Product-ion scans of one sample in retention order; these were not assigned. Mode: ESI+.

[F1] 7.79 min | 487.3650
**major (>33%)** 487.365
**moderate (8-33%)** 172.097; 173.079; 485.231
**minor (<8%)** 153.065; 211.145; 239.095; 251.179; 262.095; 329.182

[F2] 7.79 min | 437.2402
**major (>33%)** 437.239
**moderate (8-33%)** 130.074; 145.107; 181.126; 189.172; 236.056; 239.153; 307.313; 327.234; 408.256

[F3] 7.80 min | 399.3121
**major (>33%)** 399.311
**moderate (8-33%)** 397.235
**minor (<8%)** 105.086; 123.121; 137.057; 165.023; 231.180; 285.113; 375.172; 397.301

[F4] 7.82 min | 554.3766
**major (>33%)** 554.377
**minor (<8%)** 117.094; 222.086; 268.118; 290.141; 305.177; 306.139; 388.244; 389.263; 529.366

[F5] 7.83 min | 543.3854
**major (>33%)** 331.212; 389.253; 390.259; 447.299; 505.340
**moderate (8-33%)** 117.092; 313.201; 387.237; 448.298; 487.332

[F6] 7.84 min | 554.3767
**major (>33%)** 554.375
**minor (<8%)** 128.954; 132.994; 216.143; 244.130; 262.150; 343.228; 447.296; 506.350; 552.342

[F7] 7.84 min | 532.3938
**major (>33%)** 87.045; 99.080; 172.098; 175.133; 254.102; 304.151; 532.394
**moderate (8-33%)** 108.086; 290.220; 371.271

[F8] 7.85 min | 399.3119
**major (>33%)** 399.313
**moderate (8-33%)** 96.995; 115.977; 120.085; 168.987; 172.141; 176.118; 299.952; 336.956; 397.230

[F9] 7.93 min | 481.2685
**major (>33%)** 481.266
**moderate (8-33%)** 172.097; 185.136; 227.026; 342.249; 343.220
**minor (<8%)** 105.039; 128.072; 131.091; 344.105

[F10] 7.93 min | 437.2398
**major (>33%)** 437.237
**moderate (8-33%)** 103.056; 137.131; 140.068; 172.099; 184.901; 233.194; 377.299; 389.243
**minor (<8%)** 125.098

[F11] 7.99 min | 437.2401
**major (>33%)** 437.239
**moderate (8-33%)** 149.029; 175.117; 190.168; 263.174; 295.821; 305.774; 309.963; 327.305; 398.359

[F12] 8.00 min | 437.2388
**major (>33%)** 437.238
**moderate (8-33%)** 54.037; 106.038; 113.967; 130.091; 184.891; 185.031; 213.016; 229.734
**minor (<8%)** 181.131

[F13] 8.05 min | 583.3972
**major (>33%)** 583.397
**minor (<8%)** 87.046; 115.076; 117.093; 302.161; 302.975; 367.219; 389.253; 505.337; 567.320

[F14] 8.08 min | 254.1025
**major (>33%)** 87.045; 97.068; 120.084; 172.101
**moderate (8-33%)** 95.088; 101.061; 107.084; 126.988; 168.043; 197.111

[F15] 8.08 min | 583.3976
**major (>33%)** 583.398
**minor (<8%)** 117.091; 133.090; 211.099; 212.100; 371.243; 447.295; 506.341; 525.309; 581.334

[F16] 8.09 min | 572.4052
**major (>33%)** 175.134; 331.214; 389.255; 447.300; 505.343; 563.384; 569.321
**moderate (8-33%)** 313.200; 448.304; 570.331

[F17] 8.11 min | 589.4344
**major (>33%)** 589.433
**moderate (8-33%)** 172.097; 334.215
**minor (<8%)** 184.893; 196.950; 216.988; 228.041; 335.222; 335.259; 361.311

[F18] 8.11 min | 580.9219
**major (>33%)** 211.100; 313.205; 327.229; 331.214; 389.257; 447.298; 505.336; 506.345; 563.381; 579.359

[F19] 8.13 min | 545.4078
**major (>33%)** 545.408
**minor (<8%)** 172.097; 183.151; 184.891; 186.112; 266.893; 267.101; 283.863; 443.826; 543.306

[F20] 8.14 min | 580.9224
**major (>33%)** 184.895; 211.097; 290.171; 301.145; 331.205; 389.254; 390.260; 447.294; 505.333; 579.353

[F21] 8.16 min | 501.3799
**major (>33%)** 501.380
**moderate (8-33%)** 184.892
**minor (<8%)** 124.118; 147.049; 167.068; 190.119; 242.853; 250.135; 345.191; 475.035

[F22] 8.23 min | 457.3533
**major (>33%)** 457.351
**moderate (8-33%)** 97.121; 164.932; 172.098; 184.888; 185.895; 229.924; 239.056; 289.060; 362.181

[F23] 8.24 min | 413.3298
**major (>33%)** 413.328
**moderate (8-33%)** 105.068; 137.062; 148.053; 222.083; 279.154; 327.075; 328.084; 365.183; 411.472

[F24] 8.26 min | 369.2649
**major (>33%)** 369.265
**moderate (8-33%)** 89.084; 118.065; 131.003; 177.008; 184.853; 201.032; 251.041; 287.232; 327.239

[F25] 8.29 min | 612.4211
**major (>33%)** 612.419
**moderate (8-33%)** 117.092
**minor (<8%)** 184.886; 210.078; 228.092; 249.110; 389.254; 442.293; 505.348; 609.403

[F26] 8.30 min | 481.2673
**major (>33%)** 481.266
**moderate (8-33%)** 479.296; 479.331
**minor (<8%)** 109.097; 122.126; 235.211; 283.264; 448.070; 456.954; 479.237

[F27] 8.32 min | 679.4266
**major (>33%)** 679.427
**minor (<8%)** 84.081; 105.039; 134.996; 172.110; 219.177; 267.128; 401.246; 486.389; 677.409

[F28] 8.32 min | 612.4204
**major (>33%)** 612.420
**minor (<8%)** 117.092; 308.161; 313.206; 379.281; 389.262; 397.167; 448.302; 505.349; 506.354

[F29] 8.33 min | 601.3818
**major (>33%)** 267.126; 323.190; 389.259; 447.297; 505.340
**moderate (8-33%)** 175.135; 331.210; 390.255; 448.308; 563.384

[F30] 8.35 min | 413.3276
**major (>33%)** 413.328
**minor (<8%)** 97.072; 109.102; 130.085; 155.084; 172.055; 178.105; 217.164; 257.237; 411.315

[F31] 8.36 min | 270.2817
**major (>33%)** 270.281
**moderate (8-33%)** 87.049; 101.061; 102.096; 107.085; 118.072; 119.090; 132.994; 133.100; 147.119

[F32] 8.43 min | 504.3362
**major (>33%)** 392.210; 504.335
**moderate (8-33%)** 118.053; 172.094; 181.124; 184.893; 236.129; 393.212; 444.306; 501.374

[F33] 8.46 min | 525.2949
**major (>33%)** 525.295
**moderate (8-33%)** 156.067; 172.104; 184.065; 184.890; 522.602
**minor (<8%)** 105.037; 118.977; 119.087; 136.079

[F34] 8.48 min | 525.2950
**major (>33%)** 525.292
**moderate (8-33%)** 172.103; 184.890; 523.331; 523.511
**minor (<8%)** 105.074; 200.059; 200.140; 383.917; 471.667

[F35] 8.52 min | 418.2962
**major (>33%)** 306.171; 418.293
**moderate (8-33%)** 90.985; 144.071; 146.065; 153.057; 177.096; 193.091; 244.142; 343.288

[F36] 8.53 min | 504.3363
**major (>33%)** 444.313; 504.336
**moderate (8-33%)** 190.126; 236.130; 249.113; 254.143; 305.183; 332.191; 392.208; 445.316

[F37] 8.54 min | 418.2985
**major (>33%)** 418.298
**moderate (8-33%)** 119.085; 120.986; 145.101; 147.090; 179.112; 227.946; 276.014; 304.152; 306.172

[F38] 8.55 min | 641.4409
**major (>33%)** 641.442
**minor (<8%)** 117.091; 200.971; 284.815; 331.215; 389.258; 390.255; 447.297; 496.485; 505.339

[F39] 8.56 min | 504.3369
**major (>33%)** 444.318; 504.336
**moderate (8-33%)** 163.113; 184.891; 190.123; 208.136; 236.131; 254.143; 332.190; 445.317

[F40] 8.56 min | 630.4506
**major (>33%)** 115.076; 117.092; 184.893; 331.213; 387.237; 389.254; 447.305; 505.343; 563.386; 621.449

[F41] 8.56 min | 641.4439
**major (>33%)** 641.443
**minor (<8%)** 175.135; 184.886; 293.210; 331.217; 389.256; 448.308; 504.334; 563.388; 604.185

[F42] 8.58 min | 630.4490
**major (>33%)** 117.093; 175.136; 233.179; 371.242; 389.258; 390.259; 447.295; 505.341; 506.342; 563.381

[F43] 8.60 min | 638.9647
**major (>33%)** 117.089; 175.135; 284.813; 313.198; 331.220; 389.254; 447.302; 506.347; 563.376; 637.412

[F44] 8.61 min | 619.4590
**major (>33%)** 88.083; 99.084; 108.086; 117.094; 157.126; 175.136; 233.177; 251.193; 391.276; 540.015

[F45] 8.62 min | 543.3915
**major (>33%)** 543.395
**moderate (8-33%)** 141.092
**minor (<8%)** 141.934; 177.085; 184.890; 193.086; 222.173; 225.132; 283.283; 540.867

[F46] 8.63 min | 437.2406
**major (>33%)** 437.242
**moderate (8-33%)** 85.105; 113.997; 130.092; 135.082; 184.895; 219.164
**minor (<8%)** 105.074; 355.142; 435.222

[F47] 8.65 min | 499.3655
**major (>33%)** 497.279; 499.365
**moderate (8-33%)** 335.223; 387.231; 441.221
**minor (<8%)** 145.113; 182.897; 186.118; 336.227; 442.229

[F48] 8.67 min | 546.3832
**major (>33%)** 434.255; 546.382
**moderate (8-33%)** 217.120; 377.199; 435.262; 489.331; 543.394
**minor (<8%)** 258.155; 322.132; 544.378

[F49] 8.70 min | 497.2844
**major (>33%)** 497.285
**moderate (8-33%)** 299.203; 301.142; 335.222; 386.160; 387.219; 387.256; 441.220; 442.223; 495.252

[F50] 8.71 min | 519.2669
**major (>33%)** 519.267
**moderate (8-33%)** 202.125; 247.113; 248.133; 307.115; 363.174; 364.175; 516.335; 517.360; 517.429

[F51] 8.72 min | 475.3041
**major (>33%)** 251.050; 307.114; 363.177
**moderate (8-33%)** 252.055; 308.115; 364.181; 419.242; 472.376
**minor (<8%)** 172.100; 363.261

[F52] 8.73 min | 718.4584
**major (>33%)** 718.460
**moderate (8-33%)** 546.311; 547.309; 575.515; 576.513; 658.440; 659.438; 715.455; 716.446
**minor (<8%)** 598.420

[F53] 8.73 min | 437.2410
**major (>33%)** 437.241
**moderate (8-33%)** 111.006; 119.087; 177.004; 184.893; 186.119; 202.145
**minor (<8%)** 151.112; 229.079; 258.191

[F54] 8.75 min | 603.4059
**major (>33%)** 603.405
**moderate (8-33%)** 247.132; 250.143; 301.192; 325.217; 330.170; 437.301; 491.274; 543.378
**minor (<8%)** 431.259

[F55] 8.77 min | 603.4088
**major (>33%)** 603.407
**moderate (8-33%)** 223.149; 325.221; 326.211; 334.138; 361.219; 381.275; 409.272; 491.283; 543.388

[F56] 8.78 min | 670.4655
**major (>33%)** 670.465
**minor (<8%)** 117.090; 175.136; 223.122; 316.216; 331.206; 343.207; 344.201; 429.279; 612.423

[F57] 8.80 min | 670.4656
**major (>33%)** 670.467
**minor (<8%)** 117.093; 175.134; 284.824; 343.208; 361.218; 390.262; 421.260; 447.302; 621.450

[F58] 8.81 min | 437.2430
**major (>33%)** 437.244
**moderate (8-33%)** 184.891
**minor (<8%)** 136.967; 186.895; 191.183; 192.068; 196.006; 204.936; 272.155; 434.235

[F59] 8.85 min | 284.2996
**major (>33%)** 284.297
**moderate (8-33%)** 83.051; 88.079; 100.086; 102.062; 102.094; 134.099; 135.102; 149.098; 182.100

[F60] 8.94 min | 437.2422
**major (>33%)** 437.243
**moderate (8-33%)** 163.153; 184.895; 435.332
**minor (<8%)** 107.054; 151.009; 229.076; 270.328; 419.349; 422.371

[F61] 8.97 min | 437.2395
**major (>33%)** 437.237
**moderate (8-33%)** 184.890; 185.891; 252.878; 435.300; 435.328
**minor (<8%)** 139.114; 145.001; 184.914; 344.167

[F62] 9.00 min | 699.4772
**major (>33%)** 699.478
**moderate (8-33%)** 334.171
**minor (<8%)** 184.883; 194.115; 254.103; 293.158; 391.372; 446.711; 483.267; 563.388

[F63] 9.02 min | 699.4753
**major (>33%)** 699.476
**minor (<8%)** 172.096; 177.117; 183.063; 231.111; 321.320; 389.248; 447.297; 692.028; 695.011

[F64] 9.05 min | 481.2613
**major (>33%)** 481.260
**minor (<8%)** 81.071; 130.090; 162.906; 163.076; 166.093; 172.093; 373.890; 478.792; 479.259

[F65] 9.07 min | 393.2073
**major (>33%)** 393.208
**moderate (8-33%)** 93.072; 135.121; 149.138; 158.962; 166.101; 181.081; 184.891; 186.899; 391.190

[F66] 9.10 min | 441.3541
**major (>33%)** 441.353
**moderate (8-33%)** 113.096; 121.068; 172.095; 184.891; 202.111; 269.765; 346.788; 438.493; 439.504

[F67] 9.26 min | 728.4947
**major (>33%)** 728.495
**minor (<8%)** 97.069; 123.119; 172.098; 361.371; 389.253; 447.290; 563.366; 621.426; 721.626

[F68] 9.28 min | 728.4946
**major (>33%)** 728.495
**minor (<8%)** 87.045; 175.131; 176.135; 285.812; 306.172; 389.252; 563.374; 621.408; 672.455

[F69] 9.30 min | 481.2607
**major (>33%)** 481.262
**moderate (8-33%)** 172.097; 479.370
**minor (<8%)** 83.086; 87.044; 160.974; 164.116; 184.888; 251.164; 479.334

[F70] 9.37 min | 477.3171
**major (>33%)** 153.054; 251.041; 363.176; 477.319
**moderate (8-33%)** 172.095; 201.140; 243.198; 307.149; 308.113; 348.779

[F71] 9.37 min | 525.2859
**major (>33%)** 525.287
**moderate (8-33%)** 128.080; 130.034; 184.886; 246.162; 318.970; 522.599
**minor (<8%)** 172.097; 254.093; 523.599

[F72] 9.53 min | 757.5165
**major (>33%)** 757.518
**moderate (8-33%)** 184.077
**minor (<8%)** 176.100; 254.099; 284.825; 286.823; 298.993; 319.250; 372.240; 755.454

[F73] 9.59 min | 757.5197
**major (>33%)** 757.512
**moderate (8-33%)** 90.977; 184.077; 254.103; 314.953; 376.317
**minor (<8%)** 184.049; 286.805; 505.333; 702.667

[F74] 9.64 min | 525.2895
**major (>33%)** 525.287
**moderate (8-33%)** 159.126; 190.900; 259.127; 315.175; 432.065; 459.808; 477.281; 522.607; 523.248

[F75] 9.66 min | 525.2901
**major (>33%)** 525.288
**moderate (8-33%)** 172.098; 188.921; 190.905; 387.246
**minor (<8%)** 165.160; 184.887; 185.868; 199.211; 255.108

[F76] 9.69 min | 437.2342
**major (>33%)** 437.235
**moderate (8-33%)** 172.098
**minor (<8%)** 95.085; 107.087; 149.028; 184.890; 186.110; 193.996; 329.211; 391.361

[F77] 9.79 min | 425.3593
**major (>33%)** 425.358
**minor (<8%)** 84.082; 95.083; 143.099; 177.125; 184.889; 214.122; 223.095; 377.343; 423.336

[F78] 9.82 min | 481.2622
**major (>33%)** 481.263
**minor (<8%)** 90.978; 109.106; 130.131; 161.125; 240.885; 256.278; 273.115; 419.379; 479.260

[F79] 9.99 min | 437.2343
**major (>33%)** 437.235
**minor (<8%)** 95.087; 101.059; 109.098; 123.113; 183.117; 191.182; 389.347; 435.223; 435.269

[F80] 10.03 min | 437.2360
**major (>33%)** 437.237
**moderate (8-33%)** 105.069; 121.103; 179.144; 179.176; 185.045; 186.113; 230.018
**minor (<8%)** 97.101; 183.149

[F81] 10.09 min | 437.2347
**major (>33%)** 437.236
**moderate (8-33%)** 135.120
**minor (<8%)** 99.063; 146.111; 187.119; 197.162; 197.190; 246.164; 402.404; 435.307

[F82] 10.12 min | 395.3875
**major (>33%)** 134.096; 322.253; 323.256
**moderate (8-33%)** 135.098; 158.078; 251.163; 324.259; 393.211
**minor (<8%)** 95.052; 390.857

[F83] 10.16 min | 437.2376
**major (>33%)** 437.235
**moderate (8-33%)** 93.072; 95.086; 109.100; 172.097; 186.111; 251.180; 303.128
**minor (<8%)** 113.022; 165.165

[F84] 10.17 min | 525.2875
**major (>33%)** 525.288
**moderate (8-33%)** 149.135; 190.905; 211.088; 260.092; 336.238; 357.294; 391.179; 481.442; 504.858

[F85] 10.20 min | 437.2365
**major (>33%)** 437.237
**moderate (8-33%)** 135.122; 137.129; 163.115; 172.097; 177.128; 186.112; 199.250; 263.191; 403.399

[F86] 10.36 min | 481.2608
**major (>33%)** 481.261
**minor (<8%)** 94.070; 113.059; 135.115; 140.116; 158.091; 175.108; 231.026; 293.178; 433.275

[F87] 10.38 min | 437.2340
**major (>33%)** 437.234
**moderate (8-33%)** 121.098; 172.095; 197.070; 210.112; 268.116; 282.093; 292.755; 364.164; 435.240

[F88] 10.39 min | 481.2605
**major (>33%)** 481.260
**moderate (8-33%)** 165.167; 169.163; 188.094; 212.096; 219.124
**minor (<8%)** 111.079; 167.034; 207.175; 343.268

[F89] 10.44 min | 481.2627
**major (>33%)** 481.263
**moderate (8-33%)** 107.092; 123.082; 125.099; 137.135; 173.099; 173.146; 212.115; 389.268; 479.399

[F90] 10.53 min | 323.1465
**major (>33%)** 323.144
**moderate (8-33%)** 88.048; 113.098; 129.071; 184.980; 233.951; 254.093; 278.020; 308.029; 321.269

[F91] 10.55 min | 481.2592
**major (>33%)** 481.262
**moderate (8-33%)** 137.134; 172.094; 175.113; 255.095; 311.291; 315.188; 321.086; 365.327; 479.245

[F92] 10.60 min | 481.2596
**major (>33%)** 481.260
**moderate (8-33%)** 121.102; 151.017; 193.009; 218.987; 254.101; 267.143; 401.229; 479.248; 479.308

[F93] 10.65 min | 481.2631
**major (>33%)** 481.259
**moderate (8-33%)** 100.076; 181.070; 188.094; 194.173; 254.093; 272.101; 438.180; 447.790; 456.866

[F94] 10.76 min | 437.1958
**major (>33%)** 128.013; 186.064; 267.113; 289.288; 319.344; 435.220; 437.194
**moderate (8-33%)** 130.089; 135.078; 202.027

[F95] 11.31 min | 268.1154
**major (>33%)** 101.060; 172.097; 186.111
**moderate (8-33%)** 87.044; 87.063; 99.971; 112.078; 134.990; 146.992; 187.117

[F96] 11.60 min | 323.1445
**major (>33%)** 172.093; 323.144
**moderate (8-33%)** 87.042; 115.966; 126.966; 215.889; 220.869; 228.898; 233.896; 251.124

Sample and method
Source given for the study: environmental samples
Mass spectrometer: maXis
Preparation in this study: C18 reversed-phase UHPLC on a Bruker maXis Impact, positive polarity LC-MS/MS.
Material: bacterial isolate
Setting: cave
Study: Cave Bacteria Metabolic Profiling
Keywords: Cave Bacteria
